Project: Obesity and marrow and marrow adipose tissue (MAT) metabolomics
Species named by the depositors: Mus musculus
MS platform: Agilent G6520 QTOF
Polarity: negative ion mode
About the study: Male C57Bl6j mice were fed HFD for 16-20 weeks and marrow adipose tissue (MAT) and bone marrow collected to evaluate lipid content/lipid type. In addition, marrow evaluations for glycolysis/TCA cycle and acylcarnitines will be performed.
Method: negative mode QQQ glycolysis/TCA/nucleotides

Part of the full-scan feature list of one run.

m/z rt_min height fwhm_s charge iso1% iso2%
490.288 15.43 1.7e3 9 - - -
472.254 15.45 2.8e3 328 - - -
502.263 15.47 2.3e3 43 - - -
431.187 15.48 1.7e3 39 - - -
462.271 15.57 2.5e3 69 - - -
530.315 15.60 2.1e3 96 - - -
446.242 15.62 1.7e3 61 - - -
517.286 15.70 2.3e3 17 - - -
529.296 15.72 3.1e3 313 - - -
198.957 15.73 1.7e3 51 - - -
317.100 15.75 1.9e3 20 - - -
326.026 15.77 1.8e3 244 - - -
490.282 15.90 1.7e3 34 - - -
474.248 15.92 1.8e3 109 - - -
473.271 15.95 2.0e3 62 - - -
297.826 15.97 3.0e3 128 - - -
132.871 16.10 1.8e3 186 - - -
255.825 16.16 4.9e3 133 1 8 93
449.294 16.18 1.7e3 119 - - -
289.913 16.20 1.9e3 140 - - -
347.093 16.21 2.4e3 73 - - -
219.848 16.28 2.9e3 133 - - -
671.339 16.30 1.9e3 573 - - -
162.841 16.31 8.0e3 293 - - -
473.270 16.31 2.0e3 53 - - -
259.819 16.36 1.9e3 132 - - -
635.362 16.38 2.3e3 554 - - -
502.266 16.45 2.2e3 59 - - -
309.105 16.46 6.3e3 16 1 22 10
250.984 16.50 2.0e3 60 - - -
419.217 16.51 1.8e3 40 - - -
287.915 16.53 3.5e3 317 - - -
490.285 16.55 1.8e3 19 - - -
517.285 16.66 2.4e3 111 - - -
530.317 16.68 2.1e3 24 - - -
330.924 16.74 1.9e3 169 - - -
250.985 16.78 1.8e3 114 - - -
316.068 16.78 1.8e3 12 - - -
418.234 16.86 1.7e3 54 - - -
331.109 16.89 1.9e3 28 - - -
316.064 16.94 1.9e3 16 - - -
315.046 16.96 4.4e3 18 - - -
473.272 16.98 1.9e3 54 - - -
329.035 17.06 1.2e4 13 - - -
291.091 17.08 4.3e3 19 - - -
205.075 17.11 2.3e3 20 - - -
191.022 17.11 1.8e3 28 - - -
344.010 17.18 2.3e3 15 - - -
219.090 17.18 2.1e3 16 - - -
225.071 17.19 1.8e3 6 - - -
130.995 17.21 3.1e3 204 - - -
161.048 17.24 1.7e3 17 - - -
330.926 17.26 2.0e3 35 - - -
188.985 17.28 4.8e3 36 - - -
211.059 17.28 2.3e3 10 - - -
145.053 17.28 1.8e3 19 - - -
187.100 17.29 4.2e3 16 1 16 -
288.972 17.29 3.4e3 38 - - -
173.083 17.29 2.1e3 22 - - -
238.982 17.33 2.8e3 196 - - -
530.322 17.34 2.0e3 25 - - -
449.295 17.41 1.8e3 47 - - -
137.030 17.42 7.3e4 8 - - -
119.019 17.42 1.9e4 9 - - -
74.026 17.42 3.3e3 8 - - -
136.027 17.42 1.8e3 7 - - -
318.983 17.44 2.0e3 8 - - -
241.004 17.46 3.7e3 8 - - -
133.016 17.47 1.9e3 27 - - -
180.993 17.49 2.1e3 176 - - -
502.265 17.54 1.9e3 67 - - -
366.891 17.57 2.5e3 248 - - -
138.980 17.59 2.6e3 8 - - -
221.846 17.64 2.0e3 115 - - -
331.108 17.66 1.7e3 38 - - -
490.285 17.69 1.9e3 93 - - -
530.321 17.76 2.2e3 26 - - -
330.923 17.81 2.1e3 16 - - -
265.046 17.91 1.3e4 10 - - -
194.910 17.92 2.3e3 61 - - -
198.957 17.96 3.2e3 20 - - -
287.951 17.97 5.2e3 8 - - -
289.949 17.97 3.0e3 10 - - -
288.950 17.99 1.9e4 10 - - -
270.942 17.99 6.2e3 14 1 19 -
366.925 17.99 4.7e3 8 - - -
287.945 18.02 5.0e3 7 - - -
290.944 18.02 2.2e3 10 - - -
348.915 18.02 2.1e3 14 - - -
269.947 18.02 1.7e3 12 - - -
297.826 18.05 3.4e3 102 1 16 79
504.296 18.12 2.4e3 192 - - -
331.109 18.17 1.9e3 15 - - -
289.918 18.19 1.9e3 7 - - -
490.289 18.25 1.8e3 15 - - -
121.031 18.35 4.4e3 15 - - -
165.022 18.35 3.9e3 17 - - -
361.078 18.37 3.5e4 9 - - -
360.079 18.37 4.0e3 9 - - -
439.056 18.37 2.0e3 9 - - -
112.939 18.42 1.8e3 11 - - -
178.861 18.49 2.3e3 11 - - -
257.826 18.50 4.4e3 17 - - -
258.838 18.50 3.6e3 10 - - -
180.861 18.50 3.4e3 12 - - -
256.839 18.50 2.5e3 13 - - -
260.839 18.50 2.0e3 11 - - -
177.863 18.50 2.0e3 10 - - -
336.817 18.52 2.2e3 12 - - -
182.862 18.52 2.0e3 10 - - -
176.861 18.52 1.8e3 13 - - -
254.839 18.52 1.8e3 10 - - -
179.861 18.52 1.8e3 12 - - -
335.811 18.54 1.9e3 10 - - -
252.843 18.54 1.7e3 12 - - -
174.862 18.55 1.8e3 12 - - -
490.285 18.63 2.1e3 56 - - -
330.923 18.68 2.4e3 60 - - -
257.822 18.78 3.7e3 73 - - -
347.092 18.88 1.9e3 88 - - -
289.915 18.92 1.7e3 26 - - -
136.893 18.98 1.9e3 92 - - -
418.232 18.98 1.7e3 84 - - -
513.301 19.02 3.1e3 295 - - -
180.993 19.03 2.2e3 93 - - -
257.928 19.03 1.7e3 72 - - -
502.267 19.05 1.9e3 75 - - -
330.923 19.17 2.3e3 9 - - -
362.054 19.25 2.3e3 12 - - -
486.258 19.25 2.0e3 154 - - -
504.303 19.30 2.9e3 320 - - -
419.215 19.30 1.7e3 34 - - -
449.295 19.33 2.1e3 308 - - -
176.048 19.35 1.7e3 198 - - -
503.281 19.36 5.6e3 599 - - -
433.300 19.40 6.0e3 542 1 32 -
388.136 19.40 2.4e3 121 - - -
517.286 19.40 2.2e3 264 - - -
446.242 19.43 1.9e3 202 - - -
530.323 19.45 2.7e3 350 - - -
531.307 19.45 1.8e3 170 - - -
330.928 19.46 2.9e3 18 - - -
331.108 19.48 1.8e3 144 - - -
418.233 19.50 1.9e3 281 - - -
473.272 19.51 2.3e3 98 - - -
462.274 19.60 4.4e3 484 - - -
490.286 19.63 2.2e3 36 - - -
330.922 19.66 2.5e3 13 - - -
502.269 19.71 1.9e3 65 - - -
275.022 19.75 4.9e3 10 - - -
473.273 19.78 2.0e3 7 - - -
499.284 19.80 1.8e3 192 - - -
505.286 19.90 2.4e3 304 - - -
742.074 19.98 4.2e3 9 1 28 -
620.026 19.98 2.5e3 10 1 27 -
294.997 20.01 5.8e3 12 1 14 -
372.975 20.01 4.2e3 11 1 19 -
191.022 20.03 3.9e4 11 1 8 -
111.010 20.03 4.7e3 11 - - -
301.017 20.04 6.3e3 10 - - -
116.028 20.04 5.7e3 10 - - -
378.995 20.04 4.1e3 10 1 17 20
300.021 20.04 2.1e3 10 - - -
417.102 20.04 1.9e3 11 - - -
197.042 20.06 4.5e4 10 - - -
196.980 20.14 5.8e3 8 - - -
330.930 20.16 2.2e3 8 - - -
473.273 20.26 2.5e3 89 - - -
289.914 20.26 2.2e3 127 - - -
673.344 20.28 1.7e3 26 1 37 -
472.255 20.29 2.3e3 185 - - -
490.286 20.31 2.3e3 77 - - -
489.282 20.44 7.2e3 571 - - -
259.924 20.49 1.8e3 28 - - -
487.288 20.59 1.3e4 574 - - -
330.926 20.59 2.9e3 57 - - -
446.242 20.67 1.8e3 108 - - -
444.245 20.69 3.3e3 329 - - -
463.271 20.82 6.0e3 482 1 27 -
488.286 20.89 4.3e3 628 - - -
501.271 20.89 2.7e3 173 - - -
426.027 20.97 4.0e3 11 1 19 -
502.269 21.01 1.8e3 39 - - -
461.273 21.04 1.3e4 536 - - -
504.298 21.04 2.6e3 9 - - -
297.826 21.09 1.7e3 124 - - -
331.105 21.16 1.7e3 13 - - -
339.033 21.22 2.0e3 5 - - -
289.913 21.25 2.0e3 120 - - -
338.993 21.35 3.9e3 8 - - -
345.012 21.37 4.4e3 11 - - -
250.984 21.37 1.7e3 60 - - -
513.298 21.44 2.3e3 12 - - -
473.272 21.45 2.4e3 150 - - -
477.270 21.59 1.7e3 29 - - -
337.903 21.60 2.2e3 186 - - -
442.021 21.75 4.9e3 11 - - -
339.036 21.82 2.1e3 143 - - -
490.286 21.83 2.3e3 159 - - -
275.223 21.95 1.8e3 213 - - -
